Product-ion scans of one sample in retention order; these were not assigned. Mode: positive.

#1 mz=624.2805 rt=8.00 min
m/z  rel. int. (%)
93.0631  2.8
105.0288  17.4
133.0824  4.7
149.0587  7.3
163.0715  98.6
164.0750  7.3
173.1321  4.0
177.1087  3.0
181.0490  1.8
213.0442  2.3
221.1099  2.5
227.1790  1.7
261.0999  3.2
279.1312  1.7
309.1683  1.7
311.2543  27.8
312.2605  2.4
325.1998  7.7
337.1020  100.0
337.1938  2.3
338.1057  15.5
391.1395  2.3
393.3514  4.5
407.1913  2.0
409.1155  1.9
411.3590  6.7
429.3716  5.1
447.3785  2.5

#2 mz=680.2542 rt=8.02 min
m/z  rel. int. (%)
133.0812  1.1
177.0086  1.2
337.1039  43.4
338.1059  8.5
339.1082  1.6
355.2745  1.5
365.1339  100.0
366.1381  25.7
367.1367  4.0
369.3013  1.8
615.4264  2.4
677.4795  4.4
678.4806  4.7

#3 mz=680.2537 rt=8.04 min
m/z  rel. int. (%)
163.0694  1.3
337.1016  40.7
338.1055  8.6
339.1087  1.2
365.1335  100.0
366.1360  20.1
366.1887  1.2
367.1378  3.3
369.2947  1.1
677.4213  1.0
677.4841  6.2
678.4857  3.7

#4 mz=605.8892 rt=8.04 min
m/z  rel. int. (%)
89.0663  8.5
105.0257  22.7
133.0815  22.1
141.0898  6.5
147.1152  6.7
149.0572  6.9
163.0713  99.0
261.1066  33.7
265.1532  7.4
267.1576  6.8
279.1119  8.7
293.1879  7.4
323.1978  9.1
324.1455  8.2
324.1985  9.4
337.1034  12.7
346.1248  8.1
350.2613  6.6
365.1356  100.0
366.1384  24.4
395.3628  33.6
411.3626  8.8
429.3619  12.9
455.1665  12.6
527.3044  9.5
586.8751  8.3
603.4161  30.8
603.4761  7.0

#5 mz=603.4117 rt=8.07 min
m/z  rel. int. (%)
89.0558  6.1
125.0533  6.3
133.0825  16.6
150.0598  5.8
163.0712  18.6
166.0836  7.5
208.0832  6.8
222.1421  6.1
229.2173  10.9
263.1711  6.0
303.2190  6.6
323.1904  63.4
324.2016  7.1
337.1047  6.6
345.7018  7.0
365.1335  100.0
366.1341  16.6
367.1384  10.6
389.1506  8.2
425.2053  6.5
433.1815  9.1
481.2553  9.7
516.3028  5.6
521.2426  6.6
594.8970  7.7
597.3741  9.4
601.4045  57.5
603.4143  30.6

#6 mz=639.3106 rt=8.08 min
m/z  rel. int. (%)
124.9995  2.7
149.0548  6.0
163.1122  3.3
177.1160  4.1
193.1278  2.7
205.0991  4.4
205.1437  3.0
212.1281  3.8
223.0959  2.7
223.1313  2.9
247.2366  2.6
293.2028  2.5
301.1988  2.6
308.2349  2.6
325.1960  100.0
325.2742  4.1
326.2005  21.2
327.1995  3.1
337.1027  85.0
338.1064  21.8
339.1077  4.8
339.2211  2.9
355.2955  3.6
369.3395  2.9
371.2763  2.7
563.4123  3.4
575.2612  2.7
637.4271  8.3

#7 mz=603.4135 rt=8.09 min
m/z  rel. int. (%)
89.0561  14.6
117.0845  7.0
133.0840  11.1
163.0715  10.6
177.1093  8.8
186.0708  10.9
188.0998  8.1
235.0881  7.7
239.1439  7.2
261.1070  26.7
293.1383  7.9
317.1711  10.1
323.1946  25.8
324.2093  19.0
365.1343  100.0
366.1373  18.9
367.1472  6.7
397.2676  6.8
451.1965  6.7
459.2773  8.1
493.3723  6.8
521.2253  7.2
591.3319  7.3
597.3801  9.0
601.3078  6.9
601.3455  8.1
601.4094  55.9
603.4075  24.1

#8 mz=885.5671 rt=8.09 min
m/z  rel. int. (%)
87.0405  5.6
183.0999  5.6
227.2395  5.3
231.0646  6.4
303.2298  7.3
309.2648  5.4
309.2854  5.4
351.1794  6.9
353.9433  6.5
367.2452  8.0
401.2015  5.5
449.2479  6.9
454.4608  5.2
457.2842  6.0
477.6653  5.3
487.7619  6.3
521.3504  7.3
568.3110  6.3
569.2877  5.2
593.2930  9.6
731.4683  5.7
766.3160  5.2
783.9691  5.5
831.5710  5.3
864.5648  8.8
883.4360  8.4
883.4940  5.3
885.5672  100.0

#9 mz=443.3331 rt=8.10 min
m/z  rel. int. (%)
91.0487  3.0
99.0381  3.5
105.0657  4.6
121.0596  16.4
123.0760  8.7
123.1063  4.5
133.0636  3.8
149.0572  3.0
151.0715  6.8
159.1129  4.4
161.1267  4.8
165.0522  6.3
167.0679  18.9
168.0702  5.4
173.0893  4.7
173.1231  3.3
179.0638  3.8
187.1454  5.5
195.0620  11.1
197.0833  5.6
213.0724  9.1
225.0721  6.2
225.1432  3.1
257.2321  4.0
311.2047  3.0
354.1569  3.8
441.3436  8.0
443.3307  100.0

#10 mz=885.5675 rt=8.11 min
m/z  rel. int. (%)
133.0827  4.1
152.1071  4.1
186.1909  6.2
211.1279  4.0
231.2227  3.7
280.1511  3.7
283.0137  4.0
296.1079  5.0
337.1087  8.5
358.3740  3.9
419.1697  4.8
464.4812  3.9
489.3350  6.4
503.2639  3.9
517.3234  4.1
552.5937  4.3
559.3453  4.2
573.3018  7.9
615.4276  8.2
756.8329  4.2
779.3803  3.8
864.5961  12.7
865.5901  4.4
882.5673  4.4
883.4127  4.2
883.4754  5.7
883.5594  5.4
885.5672  100.0

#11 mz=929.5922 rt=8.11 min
m/z  rel. int. (%)
89.0563  5.4
185.1844  8.5
249.1191  4.9
261.2064  4.7
329.1773  6.0
337.1035  62.3
338.1038  11.1
365.1257  7.5
370.3729  4.4
450.2444  4.5
451.2693  8.2
452.2693  4.6
474.7457  4.8
479.0069  5.0
499.3752  18.0
500.3557  6.4
501.3524  4.8
519.2598  4.4
551.2748  4.8
595.7877  5.8
601.4075  5.5
615.4199  4.8
616.4215  5.4
868.4480  4.5
873.3544  4.5
910.6278  6.2
927.4593  6.1
929.5919  100.0

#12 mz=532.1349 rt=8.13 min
m/z  rel. int. (%)
105.0322  3.2
123.0629  4.4
164.0051  3.9
197.0372  8.1
199.1340  3.4
221.1142  3.5
233.1133  7.8
253.0713  3.5
287.1937  3.4
301.2080  7.2
303.1827  5.0
314.2065  5.1
319.2068  13.5
321.1960  5.6
325.1944  7.6
329.2368  4.3
399.2802  6.2
413.3067  6.3
431.1204  13.0
435.1117  5.3
453.1249  100.0
454.1273  28.1
455.1343  3.3
529.2784  9.8
529.3447  12.3
530.3364  8.5
530.4026  4.4
532.1301  24.5

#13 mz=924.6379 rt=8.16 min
m/z  rel. int. (%)
85.0947  2.6
149.0564  5.1
229.2148  2.5
337.1007  4.8
337.2681  3.4
365.1327  2.2
396.3655  1.8
451.2666  3.9
452.2317  2.3
464.7864  1.7
469.2769  1.9
477.2014  1.8
497.3636  3.4
499.3716  5.3
503.2828  4.9
575.1239  2.1
591.3380  4.1
608.8182  2.1
635.3752  1.9
827.3591  1.9
907.6104  27.1
908.6054  11.4
909.6175  7.7
921.5425  3.1
922.0087  100.0
922.1733  1.7
922.5643  1.9
923.0095  30.8

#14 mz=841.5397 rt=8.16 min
m/z  rel. int. (%)
133.0831  3.3
161.1334  3.6
184.0690  3.9
226.0963  3.5
242.0891  3.1
255.0691  3.4
255.0924  3.4
311.1506  4.0
329.2252  4.0
330.1524  3.3
344.1537  3.6
347.2366  7.1
365.1298  13.4
366.1334  4.9
371.2168  3.5
372.2238  3.2
395.3702  4.2
401.2865  3.9
415.2863  4.1
417.2973  3.2
417.8873  3.8
451.2702  9.8
472.2104  4.3
489.3374  4.6
499.3788  5.3
729.7783  3.3
839.4139  3.1
841.5402  100.0

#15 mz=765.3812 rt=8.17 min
m/z  rel. int. (%)
124.9952  1.1
184.0695  20.2
185.0732  3.1
263.1409  1.5
337.1005  47.1
337.2349  1.0
338.1053  5.0
339.1078  2.3
365.1335  1.9
437.2451  1.0
449.2491  1.8
450.2587  1.5
451.2631  100.0
452.1750  1.1
452.2677  23.5
453.2762  2.8
455.3405  1.2
761.4516  1.5
761.5909  1.8
762.4403  1.5
763.4662  1.3

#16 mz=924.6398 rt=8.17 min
m/z  rel. int. (%)
85.0984  1.9
133.0871  3.0
142.1665  1.7
147.1136  2.3
149.0543  3.2
184.0685  1.8
229.2149  3.4
337.2741  1.7
356.8663  2.1
393.3437  1.8
394.2070  2.9
451.2578  7.1
459.2738  4.8
497.3495  3.5
499.3744  3.8
503.2914  4.1
520.9785  1.9
529.3173  2.1
583.3118  1.9
617.3727  2.0
731.3892  1.7
857.5267  2.6
907.6096  27.0
908.6177  10.3
909.6381  3.4
922.0103  100.0
922.8223  1.7
923.0136  29.6

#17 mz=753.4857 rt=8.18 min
m/z  rel. int. (%)
106.0335  5.2
142.9339  9.3
149.0576  8.8
164.9144  6.6
177.1066  7.7
183.0806  7.0
184.0718  30.8
207.0941  5.3
243.1537  7.2
247.1029  7.0
325.1996  9.7
326.1977  7.7
359.2218  9.6
367.1113  6.6
390.2105  6.2
423.1978  7.2
437.1966  6.0
437.2432  5.8
438.2110  6.5
451.2722  19.3
452.2645  11.7
457.2406  6.5
489.3347  8.3
506.3701  6.3
631.4170  32.2
633.4271  5.5
732.5167  5.6
753.4881  100.0

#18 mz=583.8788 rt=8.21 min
m/z  rel. int. (%)
89.0590  46.9
129.0147  19.7
133.0811  100.0
133.1149  18.3
161.1139  17.8
163.1143  18.1
177.1085  47.6
183.2072  25.9
185.1860  28.1
214.1442  18.3
239.1470  24.8
263.2285  19.0
267.1119  21.9
267.1555  44.7
275.0887  17.8
285.2218  19.8
337.1041  45.9
371.2287  59.3
430.2353  22.6
455.1676  38.1
477.2083  28.3
505.2753  19.0
521.2360  30.2
551.4682  19.7
567.4599  25.0
575.3635  45.7
581.3336  25.7
581.4233  22.9

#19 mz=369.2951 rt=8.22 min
m/z  rel. int. (%)
86.0887  4.5
98.9696  3.9
111.0738  4.4
133.1022  5.1
148.1211  6.2
153.0509  4.2
163.1135  4.6
173.1299  3.7
174.9890  5.1
188.9976  3.9
199.1480  3.4
227.1061  4.8
229.0846  3.6
238.1685  3.8
240.1358  7.2
248.0962  3.6
256.2838  3.8
261.2205  5.6
301.1688  5.2
303.1825  4.5
309.2757  3.6
349.2010  4.8
369.2959  100.0

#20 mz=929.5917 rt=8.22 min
m/z  rel. int. (%)
120.9994  3.8
193.1903  3.3
229.1413  3.4
337.0992  18.5
338.1073  3.5
364.2126  2.8
400.7064  2.9
402.2062  3.4
411.3594  4.1
412.1795  3.7
455.1929  3.2
485.5377  2.9
488.2477  2.9
498.2904  3.4
512.8844  3.1
586.4174  3.1
597.7950  2.9
599.3142  3.0
632.3939  3.0
643.5458  2.9
675.3979  2.9
864.5716  3.4
908.6154  8.4
909.6159  8.2
927.3459  5.6
927.4549  13.6
927.6091  3.4
929.5956  100.0

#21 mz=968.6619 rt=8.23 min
m/z  rel. int. (%)
141.1587  15.8
163.0710  9.9
175.1323  6.9
177.1026  16.7
213.0495  7.7
229.2086  16.6
247.1579  7.3
273.2390  28.4
341.2419  7.5
357.2714  7.3
395.2129  7.1
415.2462  7.8
429.7565  7.2
441.7449  11.4
479.2266  8.1
546.9206  7.9
547.3162  9.9
550.3167  7.1
557.2798  6.9
595.5464  7.6
623.2827  7.1
857.3596  6.9
951.6362  100.0
952.6400  76.8
953.6490  19.0
965.6041  8.4
965.6477  7.5
966.5505  6.9

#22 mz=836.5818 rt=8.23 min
m/z  rel. int. (%)
149.0561  15.0
184.0686  21.2
185.1871  12.9
223.1303  9.7
257.0856  12.3
265.1645  9.6
275.0867  14.8
283.1691  9.8
301.1049  11.7
319.1140  13.7
337.1030  12.0
337.1980  13.8
345.1358  10.2
365.1279  13.1
385.2319  10.4
421.9814  9.2
426.2631  9.9
485.2870  9.5
497.2705  11.2
503.2943  12.8
522.3821  9.8
575.5060  11.8
679.3965  16.6
819.5532  100.0
820.5557  36.5
821.5419  10.4
834.4955  15.7
834.5615  17.2

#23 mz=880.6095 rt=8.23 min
m/z  rel. int. (%)
109.0591  8.7
126.0566  8.1
133.0864  9.2
184.0696  30.4
185.1850  12.4
186.1798  9.3
229.2125  8.6
263.2468  7.6
273.2504  17.2
325.2711  12.2
337.1026  12.9
371.2285  9.7
411.1986  9.3
411.3707  7.5
445.9065  9.1
451.2609  9.4
497.2623  9.7
529.3077  10.4
553.2301  8.7
619.5176  8.0
635.3481  8.7
723.4417  9.1
863.5871  100.0
864.5865  58.2
865.5812  14.2
866.5863  8.1
877.5114  8.8
877.5932  8.5

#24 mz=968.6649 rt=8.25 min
m/z  rel. int. (%)
85.0909  8.6
133.0819  17.3
177.1088  11.3
185.1973  8.6
213.0538  8.1
273.2462  8.9
274.2423  9.1
300.2500  8.3
353.2196  7.8
392.2063  9.8
393.2468  8.9
396.4515  8.6
411.3628  10.7
433.1837  8.1
471.2475  7.6
495.2602  11.2
499.3791  10.4
566.2762  7.6
591.3364  15.1
633.4319  14.6
648.6863  8.4
951.5005  8.3
951.6415  100.0
952.6407  32.3
953.6349  15.4
953.6677  18.1
965.6309  12.1
966.6324  8.4

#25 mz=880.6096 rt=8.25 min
m/z  rel. int. (%)
85.0965  9.2
133.0784  13.4
134.0138  8.0
141.1586  9.6
159.0988  9.5
184.0789  34.3
258.1506  8.5
265.1731  11.9
273.2396  17.0
274.2431  10.3
276.0987  8.8
309.2073  8.2
317.2636  9.5
345.1310  11.4
368.1921  11.9
383.3541  8.0
443.4938  9.9
537.2574  8.1
547.3252  11.0
552.9652  8.0
591.3427  13.1
631.4070  12.4
863.5806  100.0
864.5866  64.9
865.5828  11.4
876.5971  8.3
877.6135  8.8
878.5435  9.9

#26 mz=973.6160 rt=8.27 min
m/z  rel. int. (%)
89.0529  5.3
117.0877  4.6
131.0827  4.7
134.0882  8.1
164.1456  5.0
227.1268  4.8
269.1385  4.9
277.2196  4.6
337.1298  7.8
365.1240  5.0
365.2088  7.1
380.3121  6.8
384.3936  6.7
411.3580  16.9
412.3605  6.7
450.5376  5.2
466.5081  6.8
480.4707  4.9
495.2669  7.4
498.7532  4.6
585.7998  5.4
591.3475  6.7
605.4163  6.3
619.6319  5.0
934.4003  4.9
952.6463  15.5
953.6383  9.2
973.6185  100.0

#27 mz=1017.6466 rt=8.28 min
m/z  rel. int. (%)
165.0879  5.8
167.0823  6.1
201.1833  6.9
234.1208  6.1
238.1490  5.7
302.2183  6.3
309.0609  6.7
411.3525  13.4
412.3512  8.5
429.3363  8.1
461.2591  5.8
515.2991  6.0
530.3777  6.3
541.7552  6.5
541.8710  7.5
545.3770  5.9
547.3531  8.2
581.4918  7.1
583.3492  6.0
591.4276  6.9
995.6609  7.3
996.6810  19.8
997.6558  8.0
1013.5061  16.7
1014.4836  15.1
1014.6758  6.6
1015.4899  5.8
1017.6456  100.0

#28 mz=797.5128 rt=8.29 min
m/z  rel. int. (%)
97.0987  2.7
133.0807  5.0
134.0867  2.8
149.0537  8.2
169.0255  3.2
184.0696  3.5
221.1336  2.8
248.2192  2.6
291.1975  2.7
317.2371  2.8
325.1942  3.2
337.1108  4.6
362.2980  3.2
363.1818  3.6
367.1089  3.6
383.2719  3.8
401.2798  4.0
446.3114  3.6
479.2572  12.3
480.2628  8.0
489.3449  4.2
495.2904  4.0
499.4890  2.8
660.5459  3.8
776.5289  2.7
777.5214  2.9
795.4524  2.9
797.5131  100.0

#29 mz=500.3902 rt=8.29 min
m/z  rel. int. (%)
81.0610  44.3
109.0957  42.5
119.0502  42.1
135.0732  40.7
147.0757  39.4
149.0945  38.0
154.0791  52.0
165.0877  38.5
171.1409  36.2
174.1207  41.6
177.1122  35.7
189.1616  38.5
212.9947  52.9
240.9972  52.0
255.1524  35.7
279.1147  56.6
283.1515  39.8
289.2460  74.2
311.3177  35.7
315.1774  92.3
425.2968  41.6
428.3016  42.1
439.2158  37.1
441.7946  38.9
468.2877  35.7
497.3548  100.0
498.2961  43.4
498.3618  65.6

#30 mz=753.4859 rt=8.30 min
m/z  rel. int. (%)
164.9147  10.5
169.1140  4.6
184.0659  13.6
184.1180  4.5
217.1571  4.8
219.1440  4.7
277.2074  5.5
309.0495  4.5
337.1029  12.4
338.1049  6.0
365.1307  11.2
367.1093  6.9
371.2310  4.4
401.2724  5.5
409.2526  5.3
411.1282  5.5
437.2570  17.2
437.3071  5.2
438.2663  4.7
479.3793  5.2
489.3328  7.7
495.2625  6.2
593.3753  4.8
627.3231  4.6
631.4083  5.0
751.4630  4.8
751.4945  6.5
753.4815  100.0

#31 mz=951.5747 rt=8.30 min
m/z  rel. int. (%)
89.0739  6.0
133.0794  4.8
137.1290  5.0
141.0581  4.7
153.1601  4.9
177.1127  4.5
207.0600  5.8
227.2615  6.3
233.0306  5.2
287.0172  4.5
301.1047  4.9
350.1925  5.0
354.2679  5.3
365.1284  7.3
412.3772  4.7
446.2009  5.2
477.2247  14.3
486.2524  6.8
487.2894  5.0
491.3365  5.2
499.3669  5.7
568.7482  4.8
591.4082  4.7
591.4373  5.1
608.1947  5.0
711.4740  4.9
734.5109  5.0
951.5730  100.0

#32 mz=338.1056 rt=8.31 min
m/z  rel. int. (%)
97.0430  1.7
97.0668  1.2
109.0598  3.6
109.0955  4.1
110.0553  2.2
110.0935  2.1
111.0764  2.2
122.0949  1.2
147.0758  1.2
150.0879  13.5
151.0731  1.4
151.0914  1.5
152.1026  6.9
152.1255  1.2
153.1052  2.2
164.1012  1.4
182.1145  1.3
194.0790  11.1
195.0860  13.4
196.0888  5.7
196.1624  1.5
197.9680  1.4
224.1255  100.0
225.1283  11.1
225.2341  1.4
227.0822  1.3
238.1396  1.3
336.2512  10.1

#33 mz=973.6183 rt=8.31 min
m/z  rel. int. (%)
205.1399  3.9
221.1478  3.8
222.8924  3.7
226.9493  4.9
227.1275  4.2
273.2366  6.1
295.1919  4.3
297.1720  3.3
305.1809  3.5
413.3272  3.5
415.8582  3.8
452.5491  4.2
459.2692  3.3
464.0485  5.2
494.2747  3.5
495.2539  3.9
499.3637  5.7
500.3992  3.9
507.4528  4.7
525.7808  4.5
548.3354  3.3
575.3466  3.8
660.8234  3.3
875.4752  4.0
952.6366  19.6
953.6472  11.8
954.6384  4.1
973.6222  100.0

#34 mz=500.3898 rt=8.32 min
m/z  rel. int. (%)
91.0961  46.5
99.1131  38.3
111.1018  43.3
121.0546  63.3
133.0808  36.7
145.1037  40.4
147.0742  57.1
163.1031  44.9
164.1120  42.4
165.0836  98.8
166.0909  40.0
192.0409  56.7
197.0266  40.8
207.0961  35.1
209.1195  40.8
231.1274  34.3
288.1030  40.0
289.2505  38.3
303.1706  35.5
317.2134  37.1
338.3314  37.5
345.1695  40.4
368.1110  38.8
383.7374  53.4
435.2027  38.3
497.2848  86.9
497.3513  94.7
498.3620  100.0

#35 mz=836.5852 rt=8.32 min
m/z  rel. int. (%)
133.0826  14.7
141.1600  14.0
165.0778  7.5
177.1073  13.0
184.0695  9.5
185.1878  11.2
227.1220  9.4
230.2184  11.7
237.0895  8.8
247.2063  9.6
257.0762  14.5
273.2356  9.3
283.1702  8.5
290.1755  12.1
301.1806  8.3
313.2802  8.8
337.1003  8.1
365.1411  35.4
417.3043  8.3
459.2662  7.5
495.2560  100.0
496.2595  43.1
503.3005  8.6
819.5521  66.1
820.5631  47.9
821.5656  9.3
833.5322  10.1
834.5199  9.3

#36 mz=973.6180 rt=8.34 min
m/z  rel. int. (%)
115.0625  5.2
117.0636  4.7
125.0057  5.0
161.1108  5.2
177.1107  5.4
192.0946  6.5
229.2128  6.4
268.1243  4.6
337.1019  6.2
365.1375  12.0
401.2657  5.6
413.3265  6.7
427.1188  5.0
433.4388  6.1
489.3353  5.4
492.9234  4.7
495.2547  11.5
496.2719  8.8
499.3712  7.8
500.3740  10.6
507.3259  5.1
606.8628  6.2
640.3721  5.0
704.7325  5.9
753.0264  5.6
952.6238  8.9
953.6509  11.9
973.6224  100.0

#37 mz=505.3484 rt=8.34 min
m/z  rel. int. (%)
123.0744  2.1
123.1139  2.3
125.0552  1.9
127.0350  2.4
133.0876  1.9
134.0866  2.0
136.1182  2.6
141.1600  2.3
145.0934  2.2
177.1165  3.7
179.0183  1.8
191.1772  2.1
195.1554  2.4
210.1151  3.4
215.0164  2.0
215.0814  3.0
233.0770  2.2
233.1143  2.1
271.1299  1.9
296.2190  1.9
348.1994  2.3
377.1895  3.1
411.3617  2.1
462.3529  1.8
502.3847  16.2
503.3281  4.9
503.3685  3.3
505.3469  100.0

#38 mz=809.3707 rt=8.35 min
m/z  rel. int. (%)
109.0967  2.0
133.0784  1.8
184.0705  9.0
190.1242  1.6
249.1510  1.6
337.1020  21.1
338.1008  4.1
365.1288  3.3
365.1961  1.5
393.1854  1.6
440.2153  1.6
447.3932  1.8
483.3440  2.9
485.3395  3.1
493.2766  1.7
493.3289  3.8
495.2558  100.0
495.3802  2.2
496.1532  1.6
496.2592  32.3
497.2634  4.5
503.9264  1.9
562.3650  2.3
582.2968  1.7
750.5217  1.8
806.5625  1.8
806.6117  2.3
807.5797  2.3

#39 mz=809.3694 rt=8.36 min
m/z  rel. int. (%)
91.0523  2.9
184.0708  28.3
235.2044  3.1
283.2622  6.1
284.2635  4.0
333.1984  2.5
337.1032  38.5
345.2160  2.8
345.2454  3.7
360.2005  2.9
362.2831  3.7
375.8640  2.8
393.1883  4.9
439.1978  3.1
442.8086  3.0
465.3464  2.7
483.3468  2.6
493.3276  3.5
494.3377  3.4
495.2539  100.0
496.2591  27.2
497.2596  6.4
533.3958  2.6
565.3088  3.7
688.6060  2.5
789.5440  4.0
805.5530  3.7
806.5626  3.6

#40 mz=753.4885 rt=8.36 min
m/z  rel. int. (%)
95.0798  5.3
119.0484  3.1
133.0798  5.0
184.0703  25.5
229.1134  3.0
279.2713  3.3
323.0766  5.7
337.1053  14.2
338.1029  4.3
367.1159  4.3
369.1910  3.5
437.2147  4.1
438.3201  3.1
445.3123  3.0
449.2968  4.9
489.3487  8.5
503.1925  3.0
507.2601  2.9
517.3152  3.0
613.3430  2.9
615.4088  3.2
615.4551  3.1
616.4304  3.0
632.4127  2.8
733.5067  3.7
751.3702  3.5
751.5222  3.5
753.4879  100.0

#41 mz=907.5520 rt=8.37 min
m/z  rel. int. (%)
133.0824  4.4
195.1026  4.2
265.1642  5.6
273.1336  4.3
275.1443  4.8
305.1548  4.2
337.1061  19.8
365.1336  6.7
397.2417  4.2
411.3622  8.9
413.3222  4.7
416.2212  4.3
417.1943  4.5
449.3266  9.3
489.3150  5.6
547.3297  4.9
554.8555  6.3
591.3046  6.0
597.2791  7.4
631.4302  4.3
650.3240  4.8
650.4797  4.2
667.3727  4.4
723.0911  4.6
737.6011  4.4
905.5397  8.0
905.5841  8.6
907.5473  100.0

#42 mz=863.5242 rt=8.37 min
m/z  rel. int. (%)
87.0391  4.4
89.0544  7.7
133.0859  5.8
141.0630  5.0
145.0810  4.2
177.1077  11.3
221.1334  4.9
235.1681  7.0
263.1432  4.8
265.2483  5.2
283.1451  4.9
299.2805  4.3
338.1146  6.3
417.2949  4.6
437.9056  4.6
459.2734  5.3
460.4759  4.4
485.3144  5.2
495.2540  4.6
495.3429  4.6
503.2899  7.8
548.3443  6.2
549.2643  7.1
551.2925  7.4
557.8826  4.5
860.4087  4.4
861.5697  9.3
863.5251  100.0

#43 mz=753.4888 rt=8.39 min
m/z  rel. int. (%)
81.0660  3.6
133.0841  8.4
149.0501  3.6
170.0817  4.9
184.0699  28.5
191.1054  4.0
205.1366  4.1
261.1176  3.6
263.1647  3.8
323.0853  5.4
325.2844  5.5
333.3085  4.5
337.1028  12.7
338.1077  5.2
339.2856  5.0
357.2280  3.7
367.1081  6.7
401.2869  18.9
411.1429  7.6
437.2956  3.7
438.2551  3.6
444.3385  4.0
445.3062  5.9
489.3350  3.8
491.1767  4.5
615.4219  3.6
751.4529  5.0
753.4896  100.0

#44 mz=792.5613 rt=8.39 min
m/z  rel. int. (%)
133.0841  28.8
149.0549  12.7
184.0731  24.0
185.0725  10.0
185.1827  17.2
229.2107  11.7
274.2418  19.0
328.2469  9.4
337.1005  41.4
345.2397  9.7
365.1355  12.5
415.2493  28.5
449.3053  25.0
450.3031  10.3
457.2300  11.6
459.2821  11.4
477.2475  10.9
477.2717  15.5
479.2617  19.7
503.3127  14.4
567.3810  12.2
687.4963  11.8
775.5329  100.0
776.5471  42.8
777.5337  17.8
789.4611  16.7
789.4958  25.8
790.4836  18.8

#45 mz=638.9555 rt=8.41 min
m/z  rel. int. (%)
87.0401  3.2
101.0908  3.3
115.0717  5.7
117.0873  11.2
135.1111  3.7
137.0926  3.2
157.0959  5.7
175.1290  24.9
195.1479  3.6
233.1708  24.1
291.2045  6.8
321.2405  3.7
325.1962  86.0
326.2007  4.4
327.1982  3.4
337.1013  100.0
338.1036  16.1
339.2851  4.2
367.2638  3.7
411.3486  3.4
425.3140  4.8
426.3076  3.1
445.2677  3.4
447.2868  3.7
563.3690  4.9
621.4217  3.9
636.4274  3.4
637.4247  5.4

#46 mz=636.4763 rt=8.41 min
m/z  rel. int. (%)
117.0853  25.7
133.0824  8.9
149.0571  7.7
157.1160  10.8
166.1245  10.4
175.1307  24.0
177.1080  8.4
201.1133  11.2
215.1660  6.8
219.1707  8.4
233.1709  14.1
234.1608  6.0
250.0932  6.2
273.2023  6.0
291.2112  12.3
325.1967  47.4
326.2027  6.8
337.1006  100.0
338.1050  19.8
339.2841  10.4
349.2570  6.6
371.2360  6.0
389.2547  8.6
407.3054  7.6
505.3368  11.5
624.4388  7.6
633.3949  6.5
634.4516  10.6

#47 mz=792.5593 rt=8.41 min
m/z  rel. int. (%)
123.0761  10.4
133.0804  18.5
155.1378  10.3
177.1100  10.7
184.0588  18.0
229.2137  14.6
269.0609  11.0
301.1117  10.9
327.1910  12.3
337.1035  100.0
351.6772  11.0
365.1292  13.0
366.1365  10.7
415.2311  14.0
449.2852  15.3
451.2671  15.3
477.3324  25.3
478.3273  13.7
485.2881  14.4
503.2939  17.2
605.5610  11.9
635.3845  10.3
775.5387  84.5
776.5446  33.6
777.5385  22.4
789.4786  39.6
789.5303  19.4
790.5452  13.5

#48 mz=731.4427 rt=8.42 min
m/z  rel. int. (%)
177.1107  5.6
184.0681  34.3
221.1209  4.8
227.1300  6.2
243.1394  3.9
263.2560  4.3
277.2100  4.0
291.2326  6.5
337.1037  31.5
338.1052  4.3
339.2860  3.9
365.2753  3.7
381.2742  3.9
416.3139  5.3
417.2980  15.1
417.3513  3.7
418.2997  7.1
419.1657  3.7
419.3185  3.9
495.2479  7.1
524.3726  4.8
545.3364  6.2
572.8743  4.1
606.3566  5.1
615.4257  8.6
616.4305  5.6
729.4434  8.1
731.4441  100.0

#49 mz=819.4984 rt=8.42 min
m/z  rel. int. (%)
89.0525  2.7
113.0513  2.6
146.0897  3.0
166.0821  4.0
177.0007  2.9
177.1141  3.8
184.0680  13.3
207.2147  3.2
222.8743  2.6
272.1555  3.2
274.2109  2.6
284.1213  3.4
307.1946  2.8
308.1584  3.0
337.0990  5.8
358.1657  3.4
365.1331  15.6
419.3004  2.9
477.2753  2.9
477.3443  3.3
495.2642  4.6
505.3695  2.8
507.2786  3.7
580.2763  2.6
815.4996  2.7
816.4820  5.0
817.5751  4.6
819.4960  100.0

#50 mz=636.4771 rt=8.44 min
m/z  rel. int. (%)
111.0798  8.5
117.0868  29.4
133.0822  8.0
137.1042  15.3
149.0549  9.3
173.1237  8.2
175.1299  37.8
177.1057  9.3
201.1108  9.8
206.1390  8.5
233.1761  23.0
251.1794  9.3
270.7053  8.5
313.2000  9.6
320.2298  7.4
325.1949  92.0
326.2069  9.1
337.1013  100.0
338.1006  24.1
339.2855  24.1
365.1320  8.9
389.2471  19.8
390.2511  17.3
411.3682  7.2
447.2991  9.5
563.3806  13.8
621.4213  7.1
633.3970  9.2

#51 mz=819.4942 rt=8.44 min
m/z  rel. int. (%)
117.0845  3.1
123.1153  2.8
160.9457  2.8
165.0890  3.2
177.1145  4.0
179.1096  2.7
184.0705  6.1
185.0766  4.0
205.1175  3.4
219.2110  2.6
226.9477  3.3
239.1706  3.0
273.2332  2.9
281.2520  2.8
308.2627  3.1
319.1783  3.1
359.7250  2.8
365.1327  20.4
366.1373  5.2
399.4387  2.6
428.3194  3.3
442.4168  2.6
487.3329  2.7
507.2929  2.9
507.3192  3.4
689.4980  2.6
764.6345  2.6
819.4955  100.0

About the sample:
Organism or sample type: Homo sapiens
MS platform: maXis
Study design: Swab samples from pediatric cystic fibrosis patients were profiled by LC-MS/MS for metabolomics.
This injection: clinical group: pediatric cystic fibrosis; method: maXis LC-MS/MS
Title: Pediatric CF samples
Keywords: Cystic fibrosis, pediatric
